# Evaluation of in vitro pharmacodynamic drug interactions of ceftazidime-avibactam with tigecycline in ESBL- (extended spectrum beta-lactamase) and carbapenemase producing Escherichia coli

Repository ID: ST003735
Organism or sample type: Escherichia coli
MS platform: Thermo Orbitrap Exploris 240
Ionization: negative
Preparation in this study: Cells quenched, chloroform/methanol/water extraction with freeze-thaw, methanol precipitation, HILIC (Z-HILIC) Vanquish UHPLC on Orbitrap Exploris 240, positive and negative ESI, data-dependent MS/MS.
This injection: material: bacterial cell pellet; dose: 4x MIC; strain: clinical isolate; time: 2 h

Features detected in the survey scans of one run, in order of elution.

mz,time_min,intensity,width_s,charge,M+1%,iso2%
237.9532,16.75,7.7e4,68,1,15,-
61.0182,16.81,1.9e6,4,-,-,-
65.0146,16.83,2.3e5,25,-,-,-
106.0412,16.84,2.2e5,4,-,-,-
61.0181,16.87,1.9e6,4,-,-,-
94.9807,16.87,1.5e5,136,-,-,-
61.0182,16.89,1.8e6,2,-,-,-
141.0172,16.89,1.3e6,4,-,-,-
73.0296,16.89,4.6e5,7,-,-,-
179.0383,16.92,1.6e5,55,-,-,-
141.0171,16.95,1.4e6,39,-,-,-
155.0019,16.96,9.4e5,150,-,-,-
172.9581,16.98,9.1e5,16,-,-,-
61.0181,16.99,1.9e6,11,-,-,-
89.0245,16.99,3.9e5,13,-,-,-
61.0181,17.05,1.9e6,3,-,-,-
73.0296,17.05,4.5e5,12,-,-,-
146.9661,17.08,2.7e5,12,-,-,-
65.0146,17.08,2.5e5,17,-,-,-
173.9577,17.09,9.3e4,130,-,-,-
61.0182,17.14,1.9e6,4,-,-,-
172.9581,17.15,9.4e5,15,-,-,-
146.9661,17.16,2.7e5,4,-,-,-
89.0245,17.18,4.0e5,6,-,-,-
61.0181,17.21,1.9e6,7,-,-,-
73.0296,17.21,4.5e5,8,-,-,-
61.0182,17.28,1.9e6,6,-,-,-
172.9581,17.31,1.0e6,4,-,-,-
65.0146,17.32,2.3e5,4,-,-,-
68.0142,17.32,1.5e5,167,-,-,-
61.0182,17.34,1.9e6,6,-,-,-
194.9061,17.34,1.8e6,15,-,-,-
106.0412,17.36,1.7e5,6,-,-,-
172.9582,17.38,9.4e5,6,-,-,-
83.0252,17.40,5.0e5,50,-,-,-
89.0245,17.40,4.4e5,21,1,4,-
60.0198,17.43,8.3e4,10,-,-,-
61.0182,17.44,1.9e6,6,-,-,-
172.9581,17.47,1.0e6,8,-,-,-
68.0143,17.50,1.3e5,18,-,-,-
133.0144,17.51,6.6e5,8,-,-,-
73.0296,17.51,4.6e5,4,-,-,-
61.0182,17.52,1.9e6,10,-,-,-
154.9476,17.52,2.2e5,114,-,-,-
133.0144,17.55,6.4e5,6,-,-,-
179.0383,17.56,1.5e5,9,-,-,-
116.9287,17.57,4.4e5,31,-,-,-
194.9060,17.60,1.7e6,10,-,-,-
73.0296,17.61,4.6e5,6,-,-,-
166.9839,17.61,2.4e5,207,-,-,-
61.0182,17.64,1.9e6,3,-,-,-
89.0245,17.64,3.8e5,3,-,-,-
203.0233,17.68,1.0e5,53,-,-,-
61.0181,17.70,1.9e6,6,-,-,-
172.9581,17.70,9.7e5,14,-,-,-
202.0265,17.72,9.1e4,50,1,20,-
141.0171,17.73,1.4e6,30,-,-,-
89.0245,17.73,3.9e5,6,-,-,-
146.9661,17.73,2.7e5,14,-,-,-
194.9060,17.78,1.6e6,20,-,-,-
61.0182,17.83,1.9e6,6,-,-,-
146.9662,17.84,3.2e5,3,-,-,-
61.0183,17.85,1.8e6,2,-,-,-
91.0303,17.85,1.1e5,79,-,-,-
116.9288,17.92,3.7e5,4,-,-,-
61.0182,17.93,1.9e6,3,-,-,-
146.9662,17.93,4.1e5,5,-,-,-
146.9662,17.97,4.2e5,5,-,-,-
61.0182,17.98,2.0e6,6,-,-,-
73.0296,17.99,4.9e5,14,-,-,-
106.0412,18.02,4.3e5,3,-,-,-
116.9726,18.03,8.3e4,143,-,-,-
126.9053,18.04,4.9e5,5,-,-,-
146.9662,18.05,4.4e5,12,-,-,-
61.0181,18.07,1.9e6,3,-,-,-
89.0245,18.08,3.3e5,24,-,-,-
60.0196,18.08,9.0e4,6,1,9,-
61.0182,18.09,1.9e6,3,-,-,-
194.9060,18.10,1.5e6,6,-,-,-
235.9537,18.10,2.4e5,198,-,-,-
83.0252,18.11,6.1e5,46,-,-,-
106.0412,18.11,4.2e5,8,-,-,-
172.9581,18.12,5.3e5,7,-,-,-
126.9052,18.13,5.5e5,31,-,-,-
61.0182,18.14,2.0e6,9,-,-,-
116.9287,18.14,4.7e5,7,-,-,-
73.0296,18.19,5.4e5,11,-,-,-
194.9060,18.22,2.0e6,6,1,0,-
116.9287,18.22,5.0e5,6,-,-,-
60.0199,18.22,7.6e4,10,-,-,-
106.0412,18.23,7.3e5,2,-,-,-
65.0146,18.23,3.6e5,33,-,-,-
61.0182,18.26,2.0e6,6,-,-,-
116.9287,18.26,5.3e5,3,-,-,-
61.0182,18.29,2.0e6,2,-,-,-
116.9287,18.29,5.6e5,3,-,-,-
167.8369,18.30,1.9e5,13,-,-,-
73.0296,18.31,5.4e5,4,-,-,-
65.0146,18.31,3.2e5,9,-,-,-
73.0296,18.34,5.5e5,3,-,-,-
171.8320,18.37,8.5e4,9,-,-,-
172.9581,18.38,4.8e5,12,-,-,-
167.8369,18.38,2.2e5,4,-,-,-
179.0384,18.40,1.8e5,37,-,-,-
180.9591,18.42,7.7e4,5,-,-,-
61.0182,18.45,2.0e6,7,-,-,-
73.0296,18.51,6.0e5,9,-,-,-
106.0412,18.52,7.6e5,5,-,-,-
171.8320,18.52,7.4e4,3,-,-,-
172.9581,18.53,4.6e5,12,-,-,-
73.0295,18.55,6.2e5,4,-,-,-
134.8950,18.55,2.4e5,3,-,-,-
180.9590,18.55,9.7e4,4,-,-,-
126.9052,18.58,3.5e5,14,-,-,-
61.0182,18.60,2.0e6,3,-,-,-
180.9590,18.63,1.2e5,5,-,-,-
106.0412,18.64,1.5e6,2,1,4,-
107.0364,18.64,1.4e5,2,-,-,-
124.0518,18.64,9.9e4,2,-,-,-
61.0181,18.68,2.1e6,8,-,-,-
180.9590,18.69,9.9e4,4,-,-,-
145.0521,18.71,8.1e4,2,-,-,-
73.0296,18.72,6.5e5,9,-,-,-
145.0522,18.75,2.1e5,2,-,-,-
132.0569,18.75,2.1e5,2,-,-,-
130.0412,18.75,1.3e5,2,-,-,-
107.0445,18.75,1.2e5,2,-,-,-
85.9997,18.75,1.2e5,83,-,-,-
180.9590,18.75,1.1e5,6,-,-,-
121.0521,18.75,8.9e4,2,-,-,-
105.0460,18.75,8.2e4,2,-,-,-
123.0565,18.75,8.1e4,4,-,-,-
136.0518,18.75,8.0e4,4,-,-,-
66.0098,18.75,7.3e4,3,-,-,-
167.8369,18.77,2.7e5,32,-,-,-
171.8320,18.77,8.6e4,16,-,-,-
65.0146,18.79,8.9e5,6,-,-,-
109.0409,18.79,6.3e5,2,-,-,-
91.0303,18.79,4.7e5,2,1,6,-
107.0365,18.79,4.7e5,2,-,-,-
145.0522,18.79,3.8e5,2,-,-,-
132.0569,18.79,3.2e5,2,-,-,-
124.0518,18.79,3.0e5,2,-,-,-
130.0412,18.79,2.9e5,2,-,-,-
107.0446,18.79,2.7e5,2,-,-,-
92.0255,18.79,2.5e5,2,-,-,-
118.0412,18.79,2.1e5,2,-,-,-
157.0522,18.79,2.1e5,2,-,-,-
133.0522,18.79,1.9e5,2,-,-,-
163.0628,18.79,1.9e5,2,-,-,-
120.0569,18.79,1.8e5,2,-,-,-
82.0299,18.79,1.7e5,2,-,-,-
159.0679,18.79,1.6e5,2,-,-,-
131.0365,18.79,1.6e5,2,-,-,-
65.9986,18.79,1.5e5,2,-,-,-
148.0519,18.79,1.5e5,2,-,-,-
186.0788,18.79,1.4e5,2,-,-,-
123.0566,18.79,1.4e5,2,-,-,-
136.0518,18.79,1.3e5,2,-,-,-
134.0362,18.79,1.3e5,2,-,-,-
122.0362,18.79,1.3e5,2,-,-,-
121.0522,18.79,1.2e5,2,-,-,-
105.0460,18.79,1.2e5,2,-,-,-
110.0361,18.79,1.1e5,2,-,-,-
107.0252,18.79,1.1e5,2,-,-,-
97.0408,18.79,1.1e5,2,-,-,-
67.0302,18.79,1.1e5,2,-,-,-
150.0675,18.79,1.1e5,2,-,-,-
147.0678,18.79,1.0e5,2,-,-,-
116.0256,18.79,1.0e5,3,-,-,-
134.0725,18.79,8.9e4,2,-,-,-
104.0256,18.79,8.1e4,2,-,-,-
66.0098,18.79,7.6e4,2,-,-,-
149.0471,18.79,7.6e4,4,-,-,-
144.0569,18.79,7.4e4,2,-,-,-
108.0205,18.79,7.3e4,2,-,-,-
138.0675,18.79,7.3e4,2,-,-,-
61.0182,18.80,2.0e6,4,-,-,-
73.0296,18.82,6.8e5,5,-,-,-
61.0182,18.83,2.0e6,2,-,-,-
65.0146,18.83,1.2e6,4,-,-,-
126.9052,18.83,3.3e5,3,-,-,-
145.0522,18.83,2.4e5,5,-,-,-
107.0446,18.83,1.5e5,5,-,-,-
66.0098,18.83,1.2e5,2,-,-,-
136.0518,18.83,1.1e5,5,-,-,-
67.0302,18.83,1.1e5,5,-,-,-
122.0362,18.83,9.2e4,5,-,-,-
150.0675,18.83,7.3e4,6,-,-,-
108.0205,18.83,7.3e4,2,-,-,-
61.0182,18.85,2.1e6,4,-,-,-
171.0679,18.85,3.1e5,3,1,10,-
159.0679,18.85,1.7e5,4,-,-,-
186.0788,18.85,1.7e5,4,-,-,-
198.0787,18.85,1.6e5,3,-,-,-
172.0632,18.85,1.1e5,3,-,-,-
173.0835,18.85,1.1e5,3,-,-,-
210.0787,18.85,1.0e5,3,-,-,-
175.0628,18.85,1.0e5,5,-,-,-
213.0896,18.85,9.6e4,4,-,-,-
225.0896,18.85,8.4e4,4,-,-,-
189.0785,18.85,8.4e4,3,-,-,-
200.0944,18.85,8.2e4,4,-,-,-
183.0679,18.85,8.2e4,3,-,-,-
185.0836,18.85,7.6e4,3,-,-,-
184.0631,18.85,7.6e4,5,-,-,-
171.8319,18.86,8.3e4,8,-,-,-
107.0365,18.88,2.3e5,3,-,-,-
85.0296,18.88,1.5e5,33,-,-,-
73.0296,18.89,6.7e5,7,-,-,-
61.0182,18.90,2.0e6,3,-,-,-
116.9287,18.92,7.0e5,96,-,-,-
146.9662,18.92,3.2e5,13,-,-,-
61.0182,18.94,2.0e6,8,-,-,-
180.9591,18.94,1.1e5,8,-,-,-
73.0296,18.97,6.8e5,3,-,-,-
171.8320,18.97,8.5e4,9,-,-,-
65.0146,18.98,6.2e5,9,-,-,-
180.9590,18.98,9.4e4,3,-,-,-
94.9807,19.00,3.3e5,33,-,-,-
126.9052,19.02,3.8e5,5,-,-,-
132.0569,19.02,1.5e5,3,-,-,-
145.0522,19.02,1.5e5,3,-,-,-
107.0446,19.02,1.0e5,3,-,-,-
61.0182,19.03,2.1e6,9,-,-,-
180.9591,19.03,1.1e5,4,-,-,-
73.0296,19.06,7.0e5,3,-,-,-
171.8319,19.07,9.5e4,6,-,-,-
61.0182,19.08,2.0e6,3,-,-,-
173.0835,19.12,1.1e5,3,-,-,-
213.0897,19.12,1.1e5,2,-,-,-
210.0787,19.12,7.5e4,5,-,-,-
61.0182,19.15,2.0e6,2,-,-,-
73.0296,19.15,7.1e5,9,-,-,-
90.0099,19.16,8.5e4,5,-,-,-
116.0256,19.16,7.5e4,5,-,-,-
61.0182,19.18,2.0e6,3,-,-,-
65.0146,19.19,1.3e6,8,-,-,-
109.0409,19.19,4.5e5,5,1,5,-
107.0365,19.19,3.4e5,5,-,-,-
145.0522,19.19,2.6e5,4,-,-,-
107.0446,19.19,2.0e5,4,-,-,-
130.0413,19.19,1.9e5,5,-,-,-
148.0519,19.19,1.3e5,5,-,-,-
133.0522,19.19,1.3e5,5,-,-,-
123.0566,19.19,1.0e5,5,-,-,-
66.0098,19.19,1.0e5,4,-,-,-
110.0362,19.19,8.6e4,5,-,-,-
107.0252,19.19,7.2e4,5,-,-,-
61.0181,19.20,2.1e6,3,-,-,-
132.0569,19.20,2.5e5,5,-,-,-
124.0518,19.20,2.2e5,5,1,8,-
120.0569,19.20,1.6e5,5,-,-,-
163.0628,19.20,1.5e5,3,-,-,-
157.0522,19.20,1.5e5,5,-,-,-
186.0789,19.20,1.5e5,3,-,-,-
131.0365,19.20,1.3e5,5,-,-,-
159.0679,19.20,1.2e5,3,-,-,-
105.0460,19.20,1.1e5,5,-,-,-
134.0362,19.20,9.8e4,5,-,-,-
136.0518,19.20,9.5e4,5,-,-,-
198.0788,19.20,9.0e4,3,-,-,-
147.0679,19.20,8.7e4,5,-,-,-
150.0675,19.20,8.1e4,3,-,-,-
172.0631,19.20,8.0e4,8,-,-,-
171.0679,19.21,2.4e5,3,-,-,-
225.0898,19.21,9.0e4,3,-,-,-
189.0785,19.21,7.8e4,3,-,-,-
162.0675,19.21,7.5e4,3,-,-,-
171.8320,19.22,8.8e4,8,-,-,-
106.0412,19.23,1.3e6,3,1,14,-
109.0409,19.25,3.8e5,4,-,-,-
107.0365,19.25,2.9e5,4,-,-,-
145.0522,19.25,2.2e5,4,-,-,-
132.0569,19.25,2.2e5,3,-,-,-
130.0412,19.25,1.3e5,3,-,-,-
123.0566,19.25,1.0e5,3,-,-,-
148.0518,19.25,1.0e5,4,-,-,-
105.0459,19.25,1.0e5,3,-,-,-
121.0521,19.25,9.9e4,4,-,-,-
213.0896,19.25,9.1e4,3,-,-,-
175.0628,19.25,8.9e4,3,-,-,-
147.0678,19.25,7.6e4,3,-,-,-
144.0569,19.25,7.4e4,4,-,-,-
73.0296,19.26,7.5e5,3,-,-,-
131.0365,19.26,1.1e5,4,-,-,-
171.8320,19.26,1.1e5,6,-,-,-
85.0296,19.28,2.0e5,25,-,-,-
66.0098,19.28,1.3e5,3,-,-,-
180.9591,19.29,7.7e4,2,-,-,-
61.0182,19.31,2.0e6,5,-,-,-
73.0296,19.32,7.5e5,3,-,-,-
171.8320,19.33,9.2e4,7,-,-,-
180.9590,19.34,8.8e4,3,-,-,-
180.9590,19.37,8.3e4,3,-,-,-
159.0679,19.38,1.3e5,6,1,14,-
172.0631,19.38,8.8e4,10,-,-,-
173.0835,19.38,8.4e4,4,-,-,-
65.0146,19.39,1.5e6,9,-,-,-
109.0408,19.39,4.5e5,4,1,7,-
107.0364,19.39,3.0e5,6,-,-,-
145.0522,19.39,2.7e5,4,-,-,-
124.0518,19.39,2.3e5,3,-,-,-
132.0569,19.39,2.2e5,4,-,-,-
92.0255,19.39,1.8e5,7,-,-,-
163.0628,19.39,1.8e5,6,1,8,-
130.0412,19.39,1.7e5,6,-,-,-
157.0522,19.39,1.7e5,6,1,9,-
118.0412,19.39,1.3e5,4,-,-,-
120.0569,19.39,1.3e5,6,-,-,-
133.0521,19.39,1.2e5,6,-,-,-
105.0459,19.39,1.2e5,4,-,-,-
131.0365,19.39,1.2e5,3,-,-,-
123.0565,19.39,1.2e5,6,-,-,-
148.0518,19.39,1.0e5,6,-,-,-
136.0518,19.39,9.5e4,6,-,-,-
147.0678,19.39,9.4e4,4,-,-,-
121.0521,19.39,9.3e4,6,-,-,-
150.0675,19.39,9.0e4,3,-,-,-
122.0361,19.39,8.8e4,4,-,-,-
95.0252,19.39,8.5e4,7,-,-,-
144.0569,19.39,7.7e4,4,-,-,-
134.0361,19.39,7.6e4,6,-,-,-
134.0725,19.39,7.6e4,3,-,-,-
108.0204,19.39,7.4e4,3,-,-,-
83.0251,19.40,1.2e6,7,-,-,-
85.0296,19.40,2.1e5,11,-,-,-
65.9986,19.40,1.3e5,4,-,-,-
66.0098,19.40,1.1e5,3,-,-,-
110.0361,19.40,9.3e4,6,-,-,-
73.0296,19.42,7.9e5,9,-,-,-
146.9661,19.42,2.7e5,8,-,-,-
171.8319,19.43,1.1e5,8,-,-,-
171.0679,19.47,2.3e5,3,1,11,-
186.0788,19.47,1.4e5,3,-,-,-
198.0787,19.47,1.2e5,3,-,-,-
225.0896,19.47,9.0e4,3,-,-,-
213.0896,19.47,8.4e4,3,-,-,-
210.0787,19.47,7.7e4,4,-,-,-
101.0609,19.48,4.2e5,23,-,-,-
145.0522,19.50,1.7e5,3,-,-,-
131.0365,19.50,7.8e4,6,-,-,-
65.0146,19.53,1.0e6,3,-,-,-
85.0296,19.53,2.3e5,4,-,-,-
180.9591,19.53,9.8e4,9,-,-,-
66.0098,19.54,1.5e5,3,-,-,-
90.0099,19.54,9.2e4,3,-,-,-
145.0521,19.55,1.0e5,6,-,-,-
73.0296,19.56,8.6e5,8,-,-,-
171.8320,19.57,1.1e5,6,-,-,-
146.9661,19.58,2.8e5,7,-,-,-
180.9590,19.59,1.1e5,8,-,-,-
85.0296,19.60,2.3e5,8,-,-,-
171.8319,19.60,1.0e5,3,-,-,-
101.0609,19.61,5.0e5,8,-,-,-
61.0182,19.64,2.0e6,3,-,-,-
101.0609,19.64,5.1e5,4,-,-,-
65.0146,19.65,1.0e6,9,-,-,-
198.0787,19.65,1.2e5,9,-,-,-
172.0631,19.65,1.1e5,6,-,-,-
110.0361,19.65,1.1e5,5,-,-,-
190.0737,19.65,7.4e4,4,-,-,-
61.0181,19.66,2.0e6,4,-,-,-
171.8319,19.66,1.0e5,4,-,-,-
91.0302,19.68,6.1e5,5,-,-,-
107.0364,19.68,4.4e5,5,-,-,-
145.0521,19.68,3.8e5,2,1,7,-
132.0569,19.68,3.3e5,4,-,-,-
92.0255,19.68,3.1e5,3,-,-,-
157.0522,19.68,2.6e5,5,-,-,-
130.0412,19.68,2.5e5,5,-,-,-
67.0302,19.68,2.4e5,3,-,-,-
131.0365,19.68,2.2e5,3,-,-,-
133.0521,19.68,1.9e5,6,-,-,-
66.0098,19.68,1.9e5,3,-,-,-
118.0412,19.68,1.9e5,6,-,-,-
105.0460,19.68,1.5e5,6,-,-,-
121.0521,19.68,1.5e5,3,-,-,-
134.0362,19.68,1.3e5,13,-,-,-
90.0099,19.68,1.3e5,3,-,-,-
116.0256,19.68,1.2e5,3,-,-,-
173.0835,19.68,1.1e5,2,-,-,-
144.0569,19.68,1.1e5,5,-,-,-
213.0896,19.68,1.1e5,5,-,-,-
79.0302,19.68,1.0e5,3,-,-,-
138.0674,19.68,9.3e4,6,-,-,-
161.0835,19.68,9.1e4,5,-,-,-
177.0783,19.68,9.0e4,7,-,-,-
134.0725,19.68,8.8e4,5,-,-,-
108.0204,19.68,8.8e4,5,-,-,-
96.0568,19.68,8.5e4,5,-,-,-
179.0384,19.70,2.2e5,80,-,-,-
180.9590,19.70,9.8e4,3,-,-,-
225.0896,19.71,8.8e4,8,-,-,-
61.0181,19.72,2.0e6,5,-,-,-
73.0296,19.73,8.9e5,5,-,-,-
101.0609,19.73,5.6e5,5,-,-,-
171.8318,19.73,8.8e4,6,-,-,-
61.0182,19.78,2.0e6,4,-,-,-
65.0146,19.78,1.6e6,4,-,-,-
